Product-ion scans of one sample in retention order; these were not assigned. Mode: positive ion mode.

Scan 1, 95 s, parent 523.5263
HIGH, over 33%: [207.084	297.036	299.075]
MID, 8 to 33%: [243.147	267.967	268.124	271.145	281.085	385.705	460.986	475.803]

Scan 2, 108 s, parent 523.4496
HIGH, over 33%: [268.210	268.991	305.929	439.022	447.283	491.245]
MID, 8 to 33%: [235.146	282.178	296.866]

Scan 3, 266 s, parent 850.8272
HIGH, over 33%: [395.920	396.834	426.303	437.018	446.995	453.366	482.084	566.928	632.179	679.928	682.210	704.423	705.397	706.388	743.022	805.348]
MID, 8 to 33%: [380.116	434.920	445.805	464.991	595.990	815.807]

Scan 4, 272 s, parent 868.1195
HIGH, over 33%: [722.382	866.458]
MID, 8 to 33%: [414.112	723.322]
LOW, up to 8%: [415.070	720.355	722.655	723.471	851.440]

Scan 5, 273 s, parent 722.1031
HIGH, over 33%: [576.266	720.356]
MID, 8 to 33%: [412.094	414.110	574.237	575.199	577.258	704.343]
LOW, up to 8%: [413.113	415.123]

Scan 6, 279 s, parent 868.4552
HIGH, over 33%: [722.379	723.375	868.458]
MID, 8 to 33%: [414.136	724.416	866.490]
LOW, up to 8%: [378.012	396.037	415.071	722.630	850.572]

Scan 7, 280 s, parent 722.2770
HIGH, over 33%: [414.144	576.246	577.287	720.330]
MID, 8 to 33%: [415.182	578.330	704.363]
LOW, up to 8%: [378.040	378.270	396.106	574.185	702.299	703.253	705.321	720.627]

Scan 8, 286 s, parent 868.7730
HIGH, over 33%: [414.116	722.334	723.360	724.334	836.147	850.429	851.399	852.496]
MID, 8 to 33%: [428.803	444.834	518.897	542.241	585.874	598.741	680.959	701.524	716.369	725.548	736.897	753.348	806.356	808.429]

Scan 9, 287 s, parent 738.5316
HIGH, over 33%: [396.085	558.262	720.327	721.369]
MID, 8 to 33%: [368.156	369.023	382.130	384.102	414.094	415.053	559.194	706.321	722.408]
LOW, up to 8%: [327.244	344.872	397.275	442.049	484.181	529.116	560.181	593.147	718.903]

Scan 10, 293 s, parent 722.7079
HIGH, over 33%: [704.410	705.300]
MID, 8 to 33%: [253.072	576.241	706.352]
LOW, up to 8%: [380.221	396.164	414.088	579.219	705.556]

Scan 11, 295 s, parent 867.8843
HIGH, over 33%: [398.165	706.446	707.365	722.395	723.382]
MID, 8 to 33%: [399.211	708.392	722.604	724.356]
LOW, up to 8%: [560.285]

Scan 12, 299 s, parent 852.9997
HIGH, over 33%: [706.395	707.356]
MID, 8 to 33%: [398.145	399.087	708.379]
LOW, up to 8%: [380.299	560.230]

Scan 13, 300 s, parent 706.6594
HIGH, over 33%: [398.136	560.234	561.317]
MID, 8 to 33%: [380.112	399.146	560.426]
LOW, up to 8%: [400.105	562.216]

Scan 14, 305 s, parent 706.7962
HIGH, over 33%: [398.140	560.247	561.280]
MID, 8 to 33%: [399.095	562.318]
LOW, up to 8%: [380.124	400.202]

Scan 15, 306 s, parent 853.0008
HIGH, over 33%: [706.412	707.384]
MID, 8 to 33%: [398.137	399.138	708.367]
LOW, up to 8%: [850.536]

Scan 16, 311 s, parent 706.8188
HIGH, over 33%: [398.116	560.269	561.242]
MID, 8 to 33%: [380.091	399.117	562.233]
LOW, up to 8%: [366.151	398.244]

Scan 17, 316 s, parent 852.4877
HIGH, over 33%: [706.372	707.378	850.471	852.478]
MID, 8 to 33%: [398.081	706.664	708.402]
LOW, up to 8%: [398.997	666.234	762.448	764.393	834.308]

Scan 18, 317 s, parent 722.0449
HIGH, over 33%: [704.352]
MID, 8 to 33%: [469.834	482.929	489.084	490.023	492.067	506.240	561.715	607.049	618.335	658.303	684.335	687.213	689.806	701.991	703.348	705.147	720.431]
LOW, up to 8%: [343.929	344.959	439.828	703.897]

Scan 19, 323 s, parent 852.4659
HIGH, over 33%: [706.341	707.446	850.484]
MID, 8 to 33%: [398.117	706.502	708.393	776.422]
LOW, up to 8%: [496.134	704.411	777.369	789.095	806.085]

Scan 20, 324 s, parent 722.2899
HIGH, over 33%: [720.338]
MID, 8 to 33%: [245.107	258.866	291.898	364.241	371.897	391.016	402.210	412.090	413.041	480.031	502.897	505.835	523.030	574.349	576.384	648.397	659.272	677.115	703.161	704.312	705.174]

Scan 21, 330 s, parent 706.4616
HIGH, over 33%: [398.094	560.265	561.276	689.338]
MID, 8 to 33%: [342.053	353.022	385.020	399.049	483.897	508.026	575.066	581.960	602.809	603.120	670.032	672.244	674.870	686.991	687.363	687.836	690.309	704.465]

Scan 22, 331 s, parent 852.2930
HIGH, over 33%: [398.048	706.502	707.383	832.465]
MID, 8 to 33%: [346.983	374.855	399.024	416.726	463.990	477.553	499.202	527.045	536.010	546.928	623.147	708.423	746.116	803.211	804.490	817.084	818.487	850.364]

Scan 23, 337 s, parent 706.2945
HIGH, over 33%: [560.269	687.201]
MID, 8 to 33%: [236.053	380.074	398.086	399.204	451.038	493.041	520.991	528.048	536.991	553.274	573.099	586.209	594.204	641.085	643.459	656.367	684.334	687.442	688.090	690.147]

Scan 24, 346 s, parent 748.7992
HIGH, over 33%: [602.304	603.299]
MID, 8 to 33%: [380.193	398.162	604.281	688.343	689.366]
LOW, up to 8%: [690.323]

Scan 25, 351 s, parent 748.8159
HIGH, over 33%: [602.215	603.296	688.379]
MID, 8 to 33%: [380.207	470.991	602.429	604.278	686.181	689.339	730.135	731.285]
LOW, up to 8%: [259.068	314.910	423.067	423.904	452.147	503.897	623.897	638.272	703.397	711.178	716.295]

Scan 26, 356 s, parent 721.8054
HIGH, over 33%: [259.023	330.897	415.073	462.039	478.896	604.126	622.929	633.242	686.222	703.335	704.276	705.199]
MID, 8 to 33%: [282.886	315.210	391.459	397.092	409.919	505.965	573.241	613.334	638.938	685.491]

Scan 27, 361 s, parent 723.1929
HIGH, over 33%: [604.172	605.074	686.257	687.076	687.315	704.251	705.286]
MID, 8 to 33%: [353.038	397.803	412.959	440.865	443.806	478.025	507.305	525.113	566.044	575.092	646.685	664.310	667.122	679.377	685.171]

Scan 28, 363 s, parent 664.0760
HIGH, over 33%: [205.053	352.960	366.915	382.026	429.903	505.981	551.159	552.130	560.744	604.974	607.277	608.249]
MID, 8 to 33%: [262.022	303.113	303.803	349.144	410.506	421.866	446.866	527.951	561.928	569.744]

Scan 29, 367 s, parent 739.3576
HIGH, over 33%: [721.278	722.262]
MID, 8 to 33%: [253.015	271.082	271.934	281.115	287.866	308.870	413.100	431.114	432.138	487.111	490.555	534.030	534.991	585.234	593.217	594.027	594.156	702.184	704.110	720.246]

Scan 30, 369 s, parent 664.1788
HIGH, over 33%: [382.876	466.047	496.866	551.072	607.316	608.295	644.358	645.180	647.276]
MID, 8 to 33%: [363.928	384.830	412.150	479.089	489.491	506.053	506.684	562.052	593.116	602.160	609.368	618.867	645.361]

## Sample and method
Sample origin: Fungi
Acquired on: amaZon X
Study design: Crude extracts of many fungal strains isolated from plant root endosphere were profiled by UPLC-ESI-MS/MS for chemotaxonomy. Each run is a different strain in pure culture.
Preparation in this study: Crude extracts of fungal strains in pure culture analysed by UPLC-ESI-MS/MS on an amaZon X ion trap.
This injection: setting: root endosphere isolate; method: UPLC-ESI-MS/MS, amaZon X; material: crude extract of pure fungal culture
Project: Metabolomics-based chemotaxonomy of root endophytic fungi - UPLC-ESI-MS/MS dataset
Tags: Endophytes, Fungi
